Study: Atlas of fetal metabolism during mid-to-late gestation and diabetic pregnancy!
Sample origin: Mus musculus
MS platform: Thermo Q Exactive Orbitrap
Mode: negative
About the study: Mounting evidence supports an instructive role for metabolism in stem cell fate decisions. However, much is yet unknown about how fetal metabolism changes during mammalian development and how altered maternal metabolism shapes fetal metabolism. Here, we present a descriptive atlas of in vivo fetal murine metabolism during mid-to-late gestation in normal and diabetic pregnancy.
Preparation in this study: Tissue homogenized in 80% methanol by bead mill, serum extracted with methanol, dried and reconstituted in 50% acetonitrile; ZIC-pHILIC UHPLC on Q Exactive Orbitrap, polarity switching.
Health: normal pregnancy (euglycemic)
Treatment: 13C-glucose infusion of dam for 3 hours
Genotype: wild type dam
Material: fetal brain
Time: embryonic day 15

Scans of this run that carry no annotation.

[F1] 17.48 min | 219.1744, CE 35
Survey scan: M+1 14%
60.9917:20 / 156.9122:8 /
219.1745:1000

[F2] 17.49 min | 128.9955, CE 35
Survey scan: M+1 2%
53.9220:27 / 58.9924:814 /
68.9943:734 / 85.0280:93 /
85.0642:40 / 128.9954:1000

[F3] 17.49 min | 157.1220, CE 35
56.9943:43 / 60.9916:104 /
65.0703:29 / 73.9560:28 /
74.9662:42 / 74.9923:862 /
75.9930:144 / 90.9698:200 /
105.0935:31 / 109.0402:33 /
113.0210:32 / 113.0593:88 /
113.0960:35 / 129.0222:29 /
157.1221:1000

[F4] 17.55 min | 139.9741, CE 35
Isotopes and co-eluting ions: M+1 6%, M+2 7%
60.9917:571 / 72.9684:142 /
74.9664:47 / 74.9925:166 /
78.9577:137 / 95.9842:1000

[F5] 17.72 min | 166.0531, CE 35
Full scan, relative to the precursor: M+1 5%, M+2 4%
68.9943:237 / 79.9559:352 /
80.9637:28 / 166.0530:1000

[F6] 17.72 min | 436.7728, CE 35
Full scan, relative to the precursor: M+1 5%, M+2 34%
72.9682:36 / 236.8605:1000

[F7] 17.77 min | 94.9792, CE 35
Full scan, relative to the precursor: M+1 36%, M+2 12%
76.9686:1000 / 94.9792:701

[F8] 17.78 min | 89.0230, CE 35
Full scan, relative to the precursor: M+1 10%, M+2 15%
59.0123:38 / 71.0126:28 /
89.0230:1000

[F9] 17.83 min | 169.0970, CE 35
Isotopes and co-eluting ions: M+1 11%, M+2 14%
58.0506:46 / 93.9981:62 /
125.0957:125 / 142.1211:61 /
169.0970:1000

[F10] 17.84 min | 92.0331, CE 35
50.1611:86 / 56.8636:78 /
62.6505:90 / 73.0103:108 /
92.0330:1000

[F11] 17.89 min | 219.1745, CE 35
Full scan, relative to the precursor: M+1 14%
60.9916:11 / 219.1746:1000

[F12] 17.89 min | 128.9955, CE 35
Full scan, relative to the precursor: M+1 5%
58.9925:943 / 68.9943:846 /
84.9358:37 / 85.0281:83 /
128.9954:1000

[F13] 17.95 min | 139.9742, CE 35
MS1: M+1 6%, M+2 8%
60.9917:554 / 72.9682:221 /
74.9923:795 / 78.9575:452 /
95.9843:1000

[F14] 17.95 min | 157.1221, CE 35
74.9924:1000 / 75.9931:197 /
90.9699:320 / 94.9791:35 /
113.0594:105 / 157.1222:996

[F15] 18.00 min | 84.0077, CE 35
54.7830:778 / 61.8987:751 /
69.5621:1000 / 82.0727:812

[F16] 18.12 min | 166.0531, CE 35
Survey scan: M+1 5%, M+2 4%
60.9916:11 / 68.9943:176 /
79.9559:338 / 80.9637:28 /
122.0310:10 / 122.9660:53 /
140.9767:27 / 166.0530:1000

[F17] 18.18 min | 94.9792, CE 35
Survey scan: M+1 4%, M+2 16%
76.9686:1000 / 94.9792:762

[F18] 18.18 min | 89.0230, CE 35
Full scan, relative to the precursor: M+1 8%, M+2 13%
54.1709:16 / 56.1320:22 /
59.0125:39 / 71.0125:23 /
89.0230:1000

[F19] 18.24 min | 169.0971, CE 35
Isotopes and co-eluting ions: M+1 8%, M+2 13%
50.9380:63 / 71.0125:124 /
94.9919:95 / 125.0960:129 /
169.0973:1000

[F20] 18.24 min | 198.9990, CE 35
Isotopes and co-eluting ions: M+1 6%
58.9925:217 / 60.9917:113 /
68.9943:271 / 128.9955:1000 /
146.9864:132 / 154.9584:104

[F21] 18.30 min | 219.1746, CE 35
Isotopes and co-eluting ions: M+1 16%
94.9918:6 / 219.1747:1000

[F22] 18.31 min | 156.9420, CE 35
74.9924:360 / 90.9699:1000 /
113.0595:49 / 156.9414:46

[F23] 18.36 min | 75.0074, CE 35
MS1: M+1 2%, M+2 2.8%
54.0001:23 / 54.9658:31 /
56.9459:26 / 62.7824:27 /
72.9917:30 / 75.0073:1000

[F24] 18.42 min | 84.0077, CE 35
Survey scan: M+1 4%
61.3872:935 / 63.5890:931 /
74.5733:1000

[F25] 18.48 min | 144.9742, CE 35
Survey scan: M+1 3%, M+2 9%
52.0132:32 / 56.9944:1000 /
60.9916:119 / 83.0487:103 /
99.0416:62 / 100.9840:190 /
101.0592:178

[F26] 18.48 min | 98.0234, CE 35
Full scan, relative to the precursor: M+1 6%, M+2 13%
60.9914:40 / 62.1006:37 /
62.8554:39 / 82.3881:44 /
84.5687:44 / 86.1142:39 /
98.0233:1000

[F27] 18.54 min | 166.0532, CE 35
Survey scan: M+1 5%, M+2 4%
60.9917:28 / 68.9943:173 /
79.9559:331 / 80.9637:29 /
122.0314:11 / 122.9662:86 /
140.9768:43 / 166.0530:1000

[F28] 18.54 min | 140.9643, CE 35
74.9924:1000 / 75.9932:64 /
140.9647:30

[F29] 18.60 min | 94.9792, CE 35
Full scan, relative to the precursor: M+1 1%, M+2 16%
76.9686:1000 / 94.9792:759

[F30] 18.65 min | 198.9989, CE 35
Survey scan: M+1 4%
58.9925:218 / 68.9943:273 /
128.9954:1000 / 132.9828:33 /
146.9858:141 / 154.9588:113

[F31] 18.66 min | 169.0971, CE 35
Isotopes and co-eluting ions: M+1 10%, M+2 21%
71.0124:139 / 94.9917:90 /
125.0958:129 / 140.0705:102 /
150.9368:128 / 169.0971:1000

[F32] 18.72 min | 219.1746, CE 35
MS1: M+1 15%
78.9575:5 / 219.1746:1000

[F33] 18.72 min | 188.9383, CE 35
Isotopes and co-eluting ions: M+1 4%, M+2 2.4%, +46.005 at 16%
56.9944:646 / 59.9838:114 /
60.9783:25 / 74.9922:36 /
99.0410:34 / 114.9635:125 /
117.9961:30 / 128.9682:30 /
148.9604:243 / 188.9382:1000

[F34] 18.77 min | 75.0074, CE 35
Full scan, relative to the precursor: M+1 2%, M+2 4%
53.7068:21 / 56.2786:20 /
65.7944:20 / 67.4350:20 /
73.0284:33 / 75.0074:1000

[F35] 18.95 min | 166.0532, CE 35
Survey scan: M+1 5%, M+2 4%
60.9917:24 / 68.9944:156 /
79.9559:359 / 80.9636:32 /
122.9662:87 / 140.9765:45 /
166.0531:1000

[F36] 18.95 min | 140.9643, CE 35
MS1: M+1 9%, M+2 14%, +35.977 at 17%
56.9944:40 / 74.9924:1000 /
75.9931:83 / 140.9642:41

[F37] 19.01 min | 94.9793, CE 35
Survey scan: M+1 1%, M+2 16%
76.9686:1000 / 94.9793:814

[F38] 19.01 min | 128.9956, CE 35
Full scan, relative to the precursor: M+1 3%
58.9925:723 / 68.9943:654 /
80.9070:33 / 85.0280:99 /
110.9970:28 / 116.9446:29 /
128.9956:1000

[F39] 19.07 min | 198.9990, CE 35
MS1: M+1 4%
58.9925:204 / 68.9943:292 /
78.9574:35 / 128.9955:1000 /
146.9863:152 / 154.9585:123 /
172.9757:37

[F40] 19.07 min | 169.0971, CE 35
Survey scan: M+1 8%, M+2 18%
94.9915:103 / 119.9111:74 /
125.0959:200 / 152.9456:78 /
169.0970:1000

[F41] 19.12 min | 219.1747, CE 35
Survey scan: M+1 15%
219.0914:12 / 219.1401:7 /
219.1746:1000 / 219.2171:7 /
219.2488:5 / 219.2693:6

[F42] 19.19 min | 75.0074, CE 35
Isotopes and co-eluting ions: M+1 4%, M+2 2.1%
51.6616:22 / 52.3534:22 /
53.2391:22 / 53.4668:23 /
57.9742:26 / 59.5965:28 /
64.3387:26 / 65.0457:27 /
72.9917:59 / 75.0073:1000

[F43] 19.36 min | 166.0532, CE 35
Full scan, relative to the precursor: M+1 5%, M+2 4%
60.9917:27 / 68.9943:150 /
79.9559:368 / 80.9639:31 /
122.9662:75 / 140.9765:34 /
166.0531:1000

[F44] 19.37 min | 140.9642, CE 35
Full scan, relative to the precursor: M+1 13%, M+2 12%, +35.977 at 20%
74.9924:1000 / 75.9932:61 /
140.9643:35

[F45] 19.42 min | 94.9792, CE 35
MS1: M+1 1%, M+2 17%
76.9686:1000 / 94.9792:803

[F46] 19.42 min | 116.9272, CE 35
59.0124:47 / 60.9917:824 /
71.0486:30 / 72.9683:299 /
73.0280:281 / 74.9924:132 /
90.9701:29 / 93.0723:27 /
97.0275:29 / 99.9243:211 /
116.9271:1000

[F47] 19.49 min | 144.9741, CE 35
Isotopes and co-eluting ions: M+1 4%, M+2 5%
56.9944:1000 / 60.9919:146 /
68.0333:48 / 83.0490:149 /
100.9845:172 / 101.0596:173 /
125.9876:42

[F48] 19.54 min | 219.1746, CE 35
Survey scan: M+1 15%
219.0818:9 / 219.1287:8 /
219.1746:1000 / 219.2102:13 /
219.2559:12

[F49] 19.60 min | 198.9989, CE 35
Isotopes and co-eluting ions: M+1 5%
58.9925:225 / 68.9943:298 /
78.9577:45 / 128.9955:1000 /
146.9864:134 / 154.9586:151 /
172.9756:32

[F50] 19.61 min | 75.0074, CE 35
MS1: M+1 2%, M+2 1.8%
51.4652:21 / 55.9655:23 /
56.9455:22 / 57.5972:25 /
57.7422:23 / 72.7830:25 /
72.7870:22 / 72.9918:63 /
73.0282:41 / 75.0073:1000

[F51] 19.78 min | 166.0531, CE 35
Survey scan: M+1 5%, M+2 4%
60.9917:23 / 68.9943:148 /
79.9559:343 / 80.9638:26 /
122.9661:64 / 140.9767:31 /
166.0530:1000
